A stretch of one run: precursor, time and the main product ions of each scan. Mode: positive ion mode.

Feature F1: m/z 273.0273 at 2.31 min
108.044   1.00, 92.049   0.36, 156.010   0.35, 109.050   0.14, 80.048   0.07, 95.051   0.07, 109.015   0.07, 158.007   0.07, 96.044   0.06, 107.030   0.06, 116.013   0.06, 123.049   0.06, 193.126   0.06, 225.136   0.06, 79.011   0.06, 139.076   0.06, 177.048   0.06, 187.079   0.06, 234.059   0.06, 157.015   0.05, 215.069   0.05, 177.089   0.05

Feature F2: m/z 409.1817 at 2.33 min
409.183   1.00, 278.159   0.31, 251.129   0.15, 391.197   0.13, 215.028   0.11, 280.167   0.10, 111.058   0.10, 222.051   0.10, 391.245   0.10, 209.048   0.09, 161.056   0.09, 298.125   0.09, 97.065   0.09, 161.109   0.08, 201.007   0.08, 227.052   0.08, 279.051   0.08, 364.062   0.08, 151.042   0.08, 134.014   0.07, 271.074   0.07, 133.059   0.06

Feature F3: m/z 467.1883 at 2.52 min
467.189   1.00, 449.179   0.11, 267.159   0.07, 184.075   0.07, 123.042   0.06, 249.216   0.04, 109.099   0.04, 178.091   0.04, 262.089   0.04, 201.052   0.04, 203.052   0.04, 395.079   0.04, 451.258   0.04, 139.040   0.04, 151.042   0.04, 447.189   0.04, 167.030   0.03, 174.074   0.03, 191.145   0.03, 243.064   0.03, 273.096   0.03, 281.071   0.03

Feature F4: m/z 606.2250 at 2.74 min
606.224   1.00, 307.148   0.24, 443.168   0.22, 297.145   0.17, 100.066   0.16, 279.141   0.16, 367.174   0.14, 397.127   0.14, 176.040   0.12, 202.112   0.12, 363.163   0.12, 381.090   0.12, 590.179   0.12, 249.090   0.12, 253.104   0.12, 123.047   0.11, 277.112   0.11, 341.194   0.11, 305.133   0.11, 320.096   0.11, 326.200   0.11, 337.152   0.11

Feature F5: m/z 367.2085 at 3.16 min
367.206   1.00, 365.192   0.44, 349.195   0.23, 153.090   0.15, 231.140   0.13, 121.099   0.12, 142.055   0.11, 167.117   0.11, 303.163   0.09, 155.067   0.08, 79.057   0.08, 131.089   0.08, 142.029   0.08, 109.098   0.08, 216.118   0.08, 267.207   0.08, 160.160   0.08, 135.082   0.07, 139.081   0.07, 202.104   0.07, 225.160   0.07, 241.155   0.07

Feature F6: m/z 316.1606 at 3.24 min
107.049   1.00, 133.064   0.89, 105.070   0.21, 237.088   0.15, 111.079   0.15, 151.073   0.14, 108.055   0.11, 103.051   0.10, 152.079   0.10, 149.100   0.09, 159.118   0.08, 160.068   0.08, 182.057   0.08, 151.027   0.08, 160.115   0.08, 266.160   0.08, 91.056   0.08, 97.992   0.08, 115.059   0.08, 135.080   0.08, 182.075   0.08, 197.065   0.08

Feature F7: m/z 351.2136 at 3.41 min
351.213   1.00, 333.202   0.13, 251.125   0.12, 235.094   0.10, 349.197   0.08, 277.106   0.07, 291.159   0.06, 268.018   0.05, 318.175   0.05, 95.043   0.05, 105.070   0.05, 107.084   0.05, 125.061   0.05, 185.103   0.05, 285.102   0.05, 115.073   0.05, 69.000   0.05, 171.076   0.05, 103.051   0.05, 123.038   0.05, 151.078   0.05, 161.091   0.05

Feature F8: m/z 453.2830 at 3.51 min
453.281   1.00, 451.268   0.49, 451.227   0.25, 435.269   0.20, 433.255   0.07, 197.138   0.07, 435.227   0.06, 225.126   0.06, 133.105   0.06, 154.102   0.06, 148.049   0.05, 181.082   0.05, 196.116   0.05, 258.881   0.05, 377.232   0.05, 248.129   0.05, 265.138   0.05, 97.067   0.05, 255.101   0.05, 369.233   0.05, 393.234   0.05, 407.184   0.05

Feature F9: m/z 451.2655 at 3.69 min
451.264   1.00, 449.251   0.29, 433.258   0.13, 189.107   0.11, 251.124   0.11, 435.272   0.11, 335.186   0.11, 109.060   0.11, 391.208   0.11, 295.145   0.10, 125.095   0.10, 335.149   0.10, 230.145   0.10, 449.179   0.10, 112.087   0.09, 185.078   0.08, 219.139   0.08, 111.044   0.08, 142.098   0.08, 151.083   0.08, 449.386   0.08, 253.139   0.08

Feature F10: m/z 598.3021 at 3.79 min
184.073   1.00, 595.340   0.13, 598.301   0.13, 191.070   0.11, 167.072   0.11, 185.076   0.09, 309.144   0.09, 596.355   0.08, 381.185   0.07, 463.275   0.07, 281.141   0.07, 289.178   0.07, 181.049   0.06, 137.055   0.06, 209.084   0.06, 401.131   0.06, 181.123   0.06, 205.087   0.06, 299.075   0.06, 428.179   0.06, 595.259   0.06, 104.102   0.06

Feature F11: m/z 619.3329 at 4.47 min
540.005   1.00, 619.330   0.79, 558.018   0.49, 477.989   0.35, 393.968   0.29, 455.986   0.23, 415.975   0.19, 331.956   0.16, 269.933   0.15, 475.994   0.14, 413.983   0.14, 617.358   0.13, 457.277   0.13, 289.946   0.12, 541.007   0.12, 212.917   0.11, 290.926   0.11, 351.961   0.11, 371.971   0.10, 111.082   0.09, 559.006   0.09, 291.937   0.08

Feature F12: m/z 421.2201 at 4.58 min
240.232   1.00, 241.233   0.19, 419.242   0.19, 233.114   0.14, 181.086   0.12, 211.094   0.09, 222.066   0.09, 301.166   0.08, 143.109   0.08, 224.091   0.07, 243.151   0.07, 362.241   0.07, 363.242   0.07, 240.185   0.07, 135.082   0.07, 323.250   0.07, 123.082   0.07, 319.103   0.07, 191.114   0.06, 369.176   0.06, 409.220   0.06, 209.111   0.06

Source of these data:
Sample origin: Homo sapiens
MS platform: maXis
Method: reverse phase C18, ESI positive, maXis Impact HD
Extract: methanol 100%
Material: face skin swab
Side: Right
Treatment: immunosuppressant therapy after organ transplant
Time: lab visit
Clinical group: transplant recipients, chronic illness
Study: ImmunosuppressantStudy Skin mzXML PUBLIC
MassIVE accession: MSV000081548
